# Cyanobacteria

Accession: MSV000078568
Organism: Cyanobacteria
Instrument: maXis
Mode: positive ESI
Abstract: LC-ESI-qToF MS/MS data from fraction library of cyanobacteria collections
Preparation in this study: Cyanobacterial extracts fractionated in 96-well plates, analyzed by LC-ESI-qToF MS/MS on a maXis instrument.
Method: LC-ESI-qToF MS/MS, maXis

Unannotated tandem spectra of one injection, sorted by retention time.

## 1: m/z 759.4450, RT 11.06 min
151.1301 (0.181) 157.1468 (0.098) 211.0638 (0.089) 215.0568 (0.096) 226.9496 (0.168) 233.1039 (0.165) 236.1789 (0.089) 320.1990 (0.089) 353.9054 (0.094) 359.2532 (0.206) 361.1987 (0.119) 362.9314 (0.121) 445.2917 (1.000) 445.3721 (0.103) 446.3017 (0.215) 447.2993 (0.149) 529.2756 (0.094) 535.3853 (0.098) 629.4077 (0.135) 712.4993 (0.106) 714.4859 (0.124) 742.4946 (0.098) 755.4730 (0.126) 755.5584 (0.110) 756.4667 (0.137) 756.6370 (0.131) 757.4910 (0.129) 757.6180 (0.113)

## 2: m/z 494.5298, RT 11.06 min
130.1573 (0.120) 184.0687 (0.103) 208.8843 (0.108) 216.0549 (0.110) 226.9496 (0.394) 242.2778 (0.133) 270.3053 (0.115) 282.3193 (0.110) 289.2341 (0.128) 302.7916 (0.100) 336.8214 (0.158) 339.1623 (0.153) 349.0826 (0.120) 351.1752 (0.185) 352.1149 (0.155) 357.0977 (0.123) 362.9147 (0.160) 365.1810 (0.113) 369.1839 (0.100) 423.2689 (0.115) 439.2284 (0.100) 453.3163 (0.135) 455.3126 (1.000) 456.1428 (0.113) 456.3161 (0.353) 491.3185 (0.256) 491.4116 (0.110) 492.3203 (0.160)

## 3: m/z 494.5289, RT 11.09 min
90.9829 (0.139) 150.1268 (0.120) 158.9669 (0.129) 175.0166 (0.120) 196.1150 (0.110) 201.0888 (0.117) 224.2386 (0.100) 226.9512 (0.294) 250.1826 (0.105) 270.3181 (0.237) 294.9367 (0.179) 300.6806 (0.127) 362.9267 (0.146) 373.2170 (0.117) 421.1031 (0.122) 427.2767 (0.120) 429.2462 (0.108) 453.7784 (0.103) 454.9662 (0.103) 455.3101 (1.000) 456.1297 (0.124) 456.3207 (0.206) 457.3221 (0.139) 490.4427 (0.112) 491.3285 (0.136) 491.3904 (0.110) 491.5176 (0.280) 492.2947 (0.129)

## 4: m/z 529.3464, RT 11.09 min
90.9829 (0.313) 108.0837 (0.435) 150.1268 (0.298) 151.1206 (0.359) 158.9731 (0.825) 159.0835 (0.443) 209.0803 (0.351) 226.9546 (0.985) 255.1476 (0.451) 363.1704 (0.321) 390.3123 (0.359) 399.2975 (0.351) 403.2486 (0.344) 430.9194 (0.344) 459.3775 (0.298) 465.2723 (0.344) 485.2311 (0.313) 485.3450 (0.313) 491.3222 (1.000) 492.3250 (0.443) 500.2505 (0.305) 508.3012 (0.305) 508.9070 (0.305) 511.3829 (0.321) 522.8608 (0.435) 526.3025 (0.512) 527.3898 (0.794) 527.4301 (0.305)

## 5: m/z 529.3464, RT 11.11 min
140.1432 (0.296) 172.1100 (0.255) 177.0890 (0.230) 196.1374 (0.250) 208.1437 (0.270) 217.0576 (0.250) 226.8861 (0.235) 226.9550 (0.944) 227.9572 (0.260) 259.9209 (0.230) 271.1342 (0.255) 307.1876 (0.296) 329.2415 (0.265) 362.1543 (0.250) 391.2761 (0.270) 403.2382 (0.357) 455.3210 (0.439) 457.3078 (0.276) 471.4210 (0.260) 487.3177 (0.301) 491.3270 (1.000) 492.3285 (0.357) 526.3021 (0.648) 526.4172 (0.311) 526.5414 (0.321) 527.3954 (0.454) 527.5540 (0.276) 527.5939 (0.311)

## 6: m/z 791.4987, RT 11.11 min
151.1133 (0.412) 158.9647 (0.723) 197.0580 (0.395) 225.1125 (0.403) 226.9498 (0.916) 317.9362 (0.446) 327.1402 (0.479) 330.2386 (0.446) 334.9882 (0.437) 352.8928 (0.395) 367.2378 (0.454) 375.2340 (0.395) 397.2570 (0.403) 404.2772 (1.000) 409.2422 (0.496) 430.9134 (0.395) 438.2630 (0.605) 438.3252 (0.538) 439.2601 (0.454) 456.1810 (0.546) 498.9035 (0.412) 529.3914 (0.412) 665.3790 (0.412) 774.8207 (0.437) 788.4634 (0.471) 788.8237 (0.504) 789.4989 (0.437) 789.5373 (0.446)

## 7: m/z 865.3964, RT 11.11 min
164.1291 (0.212) 204.1787 (0.227) 225.1095 (0.239) 226.9498 (0.656) 287.2049 (0.205) 317.1340 (0.489) 358.2310 (0.474) 362.9255 (0.280) 430.9119 (0.299) 438.5010 (0.413) 441.2930 (0.398) 442.3036 (0.276) 447.9114 (0.239) 471.0971 (0.208) 533.2501 (0.341) 584.2582 (0.250) 585.2690 (0.337) 588.3004 (0.314) 592.2606 (0.822) 593.2744 (1.000) 612.2949 (0.250) 637.2854 (0.254) 638.2686 (0.875) 639.2772 (0.258) 657.2961 (0.208) 756.4467 (0.231) 799.5257 (0.239) 822.0494 (0.208)

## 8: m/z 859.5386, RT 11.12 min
158.9696 (0.095) 171.0077 (0.091) 175.0720 (0.097) 201.0706 (0.095) 210.0309 (0.104) 226.9528 (0.285) 243.9408 (0.177) 267.1164 (0.097) 294.9574 (0.106) 388.8501 (0.116) 430.9223 (0.093) 438.4997 (1.000) 439.5138 (0.186) 441.2967 (0.792) 442.2998 (0.211) 445.2753 (0.097) 455.3153 (0.135) 468.3030 (0.097) 494.5757 (0.099) 547.9393 (0.091) 588.3057 (0.099) 591.4287 (0.091) 638.2677 (0.156) 691.4537 (0.099) 796.7266 (0.114) 841.7719 (0.097) 857.5705 (0.116) 859.5368 (0.417)

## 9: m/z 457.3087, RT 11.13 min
107.0672 (0.023) 120.9669 (0.235) 121.1007 (0.026) 129.9848 (0.029) 131.0668 (0.025) 156.1333 (0.023) 169.1261 (0.024) 226.2505 (0.029) 233.0897 (0.253) 234.0911 (0.037) 246.8324 (0.024) 251.0986 (0.022) 275.1183 (0.042) 305.1674 (0.024) 345.2146 (0.596) 346.2191 (0.080) 363.2264 (0.036) 387.1614 (0.022) 393.1990 (0.030) 412.2529 (0.022) 413.2747 (0.037) 414.2702 (0.051) 415.2742 (0.026) 418.3156 (0.041) 454.3013 (0.025) 454.4965 (0.057) 455.3131 (1.000) 455.5103 (0.033)

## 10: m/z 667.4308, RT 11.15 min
90.8878 (0.382) 104.0749 (0.318) 107.0878 (0.350) 158.9902 (0.331) 185.1364 (0.331) 226.9502 (0.427) 244.1019 (0.350) 250.1883 (0.369) 282.3024 (0.338) 283.2636 (0.790) 311.2932 (1.000) 312.2249 (0.331) 319.2242 (0.312) 341.1545 (0.369) 342.2183 (0.930) 343.2242 (0.357) 344.2155 (0.688) 351.1506 (0.325) 362.9249 (0.656) 374.2330 (0.325) 469.3785 (0.350) 625.4619 (0.325) 656.1561 (0.338) 663.4716 (0.344) 663.7510 (0.389) 664.4453 (0.535) 665.0279 (0.338) 665.4727 (0.719)

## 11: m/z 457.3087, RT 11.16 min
98.0623 (0.023) 120.9660 (0.165) 187.0141 (0.025) 233.0907 (0.262) 234.0908 (0.039) 289.0981 (0.033) 296.3586 (0.032) 315.1491 (0.047) 320.8575 (0.054) 329.1689 (0.029) 345.2150 (0.664) 346.2202 (0.079) 347.2181 (0.033) 348.7994 (0.024) 363.2221 (0.050) 364.2328 (0.031) 371.1621 (0.035) 414.1855 (0.031) 414.2602 (0.031) 415.2868 (0.028) 417.3105 (0.077) 435.3152 (0.033) 439.3318 (0.028) 449.7429 (0.025) 454.4472 (0.040) 454.4974 (0.069) 455.3105 (1.000) 455.5052 (0.058)

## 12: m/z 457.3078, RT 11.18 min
120.9711 (0.069) 243.0778 (0.074) 252.8800 (0.049) 311.1649 (0.051) 315.1503 (0.047) 329.1366 (0.066) 329.1654 (0.050) 333.0717 (0.066) 345.2174 (0.096) 346.2162 (0.068) 357.7039 (0.068) 363.2415 (0.051) 370.1906 (0.074) 391.2680 (0.073) 393.1966 (0.053) 413.2744 (0.064) 414.2625 (0.096) 418.3194 (0.059) 434.3146 (0.066) 454.2451 (0.049) 454.2960 (0.049) 454.4906 (0.051) 454.5377 (0.047) 454.8431 (0.059) 455.1294 (0.045) 455.2752 (0.251) 455.3125 (1.000) 455.5003 (0.097)

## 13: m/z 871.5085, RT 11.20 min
226.9524 (0.045) 360.2375 (0.041) 430.9182 (0.063) 438.5000 (0.096) 439.5031 (0.044) 441.2952 (0.135) 442.3075 (0.114) 448.2258 (0.039) 455.2718 (0.044) 455.3108 (0.189) 456.3200 (0.044) 459.2233 (0.044) 460.2195 (0.078) 471.3566 (0.038) 494.5673 (0.043) 520.2510 (0.039) 531.2399 (0.039) 533.2538 (0.323) 533.3526 (0.049) 534.2540 (0.149) 535.2575 (0.059) 561.2489 (0.039) 592.2690 (0.484) 593.0076 (0.043) 593.2758 (1.000) 594.2781 (0.481) 595.2806 (0.123) 736.8608 (0.039)

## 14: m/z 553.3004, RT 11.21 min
122.1001 (0.026) 136.1146 (0.032) 150.1295 (0.055) 171.0703 (0.028) 195.0219 (0.030) 199.1134 (0.026) 199.1752 (0.032) 236.1308 (0.027) 258.1344 (0.034) 269.1691 (0.026) 278.9873 (0.031) 282.9457 (0.030) 284.2658 (0.026) 349.1061 (0.027) 441.2141 (0.141) 442.3543 (0.031) 468.9796 (0.028) 485.7886 (0.030) 497.2778 (1.000) 497.3670 (0.029) 498.2818 (0.350) 499.2786 (0.048) 505.3996 (0.033) 520.3245 (0.030) 550.4163 (0.032) 550.6266 (0.222) 551.3586 (0.284) 551.6294 (0.104)

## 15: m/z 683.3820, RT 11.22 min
98.1026 (0.182) 150.1284 (1.000) 151.1296 (0.266) 192.1182 (0.156) 200.9537 (0.166) 205.1153 (0.172) 207.1004 (0.149) 219.0968 (0.153) 226.9594 (0.153) 233.1189 (0.188) 264.1755 (0.153) 279.2266 (0.156) 311.2897 (0.162) 327.1584 (0.256) 335.3746 (0.162) 344.2017 (0.172) 345.1953 (0.214) 495.2694 (0.159) 515.8822 (0.192) 580.4108 (0.159) 597.3182 (0.263) 613.3375 (0.292) 668.4828 (0.169) 679.4578 (0.153) 680.5517 (0.172) 681.3709 (0.175) 681.4092 (0.188) 681.6176 (0.289)

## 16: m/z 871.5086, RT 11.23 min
150.1298 (0.034) 217.1066 (0.036) 226.9486 (0.092) 438.5020 (0.048) 441.2935 (0.188) 442.2903 (0.048) 455.3131 (0.235) 456.2715 (0.042) 456.3125 (0.054) 459.2165 (0.064) 494.5614 (0.039) 497.2719 (0.037) 533.2498 (0.348) 534.2519 (0.180) 535.2623 (0.075) 565.2713 (0.066) 592.2643 (0.566) 593.2730 (1.000) 593.3676 (0.045) 594.2776 (0.257) 595.2782 (0.065) 596.2844 (0.043) 703.5358 (0.040) 867.4418 (0.043) 867.6313 (0.035) 868.6395 (0.043) 869.6301 (0.037) 869.6549 (0.049)

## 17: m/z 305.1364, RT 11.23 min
147.1140 (0.655) 172.0936 (0.854) 205.0744 (1.000) 212.2329 (0.764) 223.1191 (0.854) 257.1081 (0.764) 287.1666 (0.891) 288.1182 (0.691) 290.1378 (0.637) 303.1036 (0.600) 303.1477 (0.782)

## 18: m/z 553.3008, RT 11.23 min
121.1028 (0.064) 123.0857 (0.062) 215.0945 (0.083) 218.1074 (0.066) 226.9441 (0.062) 231.2211 (0.073) 256.2698 (0.148) 270.2755 (0.080) 282.3122 (0.209) 386.1479 (0.077) 428.3838 (0.068) 441.2191 (0.228) 466.3701 (0.072) 485.3638 (0.119) 497.2779 (1.000) 498.2819 (0.336) 499.2891 (0.083) 516.3422 (0.073) 518.3333 (0.072) 519.3484 (0.083) 521.4611 (0.066) 522.2678 (0.076) 528.6252 (0.066) 539.4201 (0.076) 550.6264 (0.266) 551.3503 (0.561) 551.4235 (0.071) 551.6312 (0.213)

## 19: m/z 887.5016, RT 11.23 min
226.9499 (0.174) 270.9791 (0.089) 358.2311 (0.276) 362.9235 (0.100) 430.9159 (0.104) 441.2940 (0.109) 455.3150 (0.234) 456.2685 (0.117) 456.3049 (0.109) 469.3243 (0.117) 477.3427 (0.103) 531.2332 (0.271) 533.2585 (0.129) 539.2368 (0.120) 549.2465 (0.246) 550.2489 (0.173) 565.2850 (0.098) 591.2615 (0.125) 592.2585 (0.146) 608.2722 (0.162) 609.2660 (0.970) 610.2739 (0.330) 611.2747 (0.114) 697.5276 (0.095) 827.5886 (0.090) 884.5671 (1.000) 884.6888 (0.089) 885.5701 (0.751)

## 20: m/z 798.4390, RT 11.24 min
136.1116 (0.085) 137.0975 (0.103) 158.9618 (0.120) 225.2310 (0.083) 226.9487 (0.079) 228.2038 (0.164) 253.0790 (0.079) 292.1879 (0.122) 326.3586 (0.079) 336.2539 (0.340) 337.2487 (0.106) 345.2196 (0.091) 362.9279 (0.083) 364.1862 (0.083) 365.1501 (0.082) 392.2214 (1.000) 393.2274 (0.377) 394.2276 (0.136) 395.2221 (0.100) 422.2336 (0.506) 423.2402 (0.138) 425.2268 (0.083) 430.9174 (0.122) 432.0647 (0.085) 441.2900 (0.178) 442.1681 (0.087) 472.2359 (0.098) 795.5413 (0.091)

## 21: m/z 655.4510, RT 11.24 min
107.9655 (0.235) 122.0972 (0.341) 123.1144 (0.192) 126.0551 (0.357) 127.0594 (0.204) 158.9642 (0.231) 171.1137 (0.192) 200.1019 (0.204) 214.1559 (0.200) 226.9528 (0.314) 235.1401 (0.231) 263.1341 (0.216) 348.2484 (1.000) 349.2032 (0.204) 402.2556 (0.231) 403.0740 (0.200) 442.2936 (0.259) 455.3181 (0.204) 505.3507 (0.200) 541.6866 (0.235) 602.8561 (0.192) 609.4786 (0.196) 625.3719 (0.220) 641.5100 (0.200) 652.2505 (0.216) 652.5237 (0.267) 653.3873 (0.459) 653.4456 (0.302)

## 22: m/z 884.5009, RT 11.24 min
153.0732 (0.111) 158.9643 (0.113) 226.9504 (0.245) 261.1338 (0.105) 313.3682 (0.100) 358.2323 (0.159) 359.2348 (0.227) 360.3151 (0.111) 441.2940 (0.205) 455.3155 (0.205) 469.3290 (0.221) 469.3758 (0.103) 473.1057 (0.098) 524.2822 (0.100) 531.2403 (0.136) 533.2507 (0.164) 536.2355 (0.129) 549.2432 (0.269) 559.2357 (0.170) 591.2563 (0.491) 608.2668 (0.188) 609.2665 (1.000) 610.2711 (0.330) 611.2819 (0.111) 759.4863 (0.181) 815.4865 (0.122) 818.6158 (0.105) 881.6246 (0.107)

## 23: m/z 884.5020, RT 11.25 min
217.0992 (0.141) 226.9512 (0.278) 330.2047 (0.142) 336.2523 (0.221) 358.2319 (0.398) 359.2377 (0.173) 362.9210 (0.181) 430.9195 (0.123) 438.5042 (0.205) 441.2943 (0.439) 442.3011 (0.132) 455.2644 (0.124) 455.3062 (0.398) 456.3107 (0.171) 469.3261 (0.464) 473.1032 (0.128) 531.2510 (0.162) 536.2305 (0.142) 549.2479 (0.162) 550.2413 (0.153) 563.2953 (0.119) 591.2624 (0.151) 592.2594 (0.190) 608.2752 (0.199) 609.2711 (1.000) 610.2733 (0.487) 760.4913 (0.119) 881.5992 (0.139)

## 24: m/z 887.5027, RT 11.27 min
162.1492 (0.076) 226.9479 (0.213) 336.2501 (0.085) 362.9245 (0.100) 430.9148 (0.117) 438.5111 (0.146) 439.5178 (0.110) 441.2966 (0.208) 442.2959 (0.093) 455.3095 (0.297) 456.3185 (0.090) 469.3280 (0.426) 471.3363 (0.085) 494.5607 (0.135) 501.2469 (0.082) 505.3711 (0.083) 531.2362 (0.154) 539.2488 (0.106) 549.2480 (0.260) 591.2641 (0.181) 592.2585 (0.100) 609.2665 (0.893) 610.2714 (0.200) 611.2806 (0.167) 669.4907 (0.082) 884.5674 (1.000) 885.3416 (0.083) 885.5745 (0.643)

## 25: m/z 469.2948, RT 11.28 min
116.0533 (0.186) 129.9851 (0.136) 169.0952 (0.154) 172.0078 (0.133) 172.1153 (1.000) 182.0553 (0.143) 197.9719 (0.158) 204.1356 (0.143) 222.0924 (0.161) 226.9515 (0.201) 244.1954 (0.161) 265.9607 (0.283) 286.0250 (0.165) 300.9803 (0.176) 315.1604 (0.165) 336.1245 (0.179) 423.9446 (0.136) 427.3720 (0.158) 430.3220 (0.158) 466.2376 (0.143) 466.3064 (0.140) 466.3522 (0.412) 466.5333 (0.423) 466.8103 (0.161) 467.2614 (0.351) 467.3319 (0.305) 467.3778 (0.154) 467.5314 (0.169)

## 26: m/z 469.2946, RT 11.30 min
116.0550 (0.302) 121.9122 (0.282) 122.0946 (0.295) 129.9872 (0.295) 145.0654 (0.289) 155.1406 (0.289) 162.9964 (0.289) 172.1117 (1.000) 197.1106 (0.315) 203.0701 (0.369) 205.0861 (0.302) 210.1140 (0.315) 215.0947 (0.295) 226.9605 (0.302) 228.9580 (0.295) 265.9678 (0.792) 266.0146 (0.289) 286.0219 (0.295) 319.2102 (0.295) 329.1707 (0.302) 333.9540 (0.275) 337.1428 (0.329) 398.3353 (0.295) 425.2892 (0.302) 466.3083 (0.570) 466.3675 (0.530) 466.5455 (0.336) 467.3611 (0.657)

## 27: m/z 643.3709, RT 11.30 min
172.1154 (0.226) 226.9476 (0.243) 255.2393 (0.221) 275.1284 (0.234) 283.2607 (0.314) 313.2806 (0.234) 399.2014 (0.217) 472.3452 (0.287) 472.8766 (0.221) 511.3280 (0.226) 517.4104 (0.221) 557.3781 (1.000) 558.3917 (0.442) 559.3818 (0.230) 561.8238 (0.221) 572.2415 (0.221) 575.3679 (0.350) 579.4553 (0.243) 590.4890 (0.292) 622.1529 (0.248) 627.4946 (0.252) 639.3969 (0.416) 640.4188 (0.553) 640.5234 (0.305) 640.5776 (0.296) 640.9490 (0.336) 641.4290 (0.411) 641.4656 (0.553)

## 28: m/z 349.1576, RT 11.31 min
160.1371 (1.000) 175.9545 (0.444) 228.2121 (0.589) 282.0786 (0.400) 301.1736 (0.544) 319.9216 (0.555) 331.2617 (0.389) 347.1713 (0.744) 347.2713 (0.400)

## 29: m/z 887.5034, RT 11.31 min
193.1199 (0.236) 226.9500 (0.219) 227.1708 (0.133) 377.2281 (0.143) 441.2972 (0.366) 442.3023 (0.155) 455.3103 (0.177) 466.5573 (0.135) 469.3260 (0.383) 494.5701 (0.169) 513.2869 (0.147) 515.4100 (0.150) 536.2316 (0.150) 537.2407 (0.169) 549.2442 (0.265) 550.2480 (0.452) 559.2307 (0.145) 565.2847 (0.255) 592.2645 (0.187) 608.2657 (0.238) 609.2692 (1.000) 610.2701 (0.553) 630.3429 (0.197) 782.4410 (0.140) 816.5292 (0.216) 884.5790 (0.145) 885.3246 (0.138) 885.5818 (0.201)

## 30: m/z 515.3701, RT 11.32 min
193.1201 (1.000) 194.1246 (0.121) 195.1299 (0.023) 226.9506 (0.040) 237.1110 (0.892) 238.1131 (0.135) 239.1110 (0.021) 471.4158 (0.063) 513.4135 (0.041)
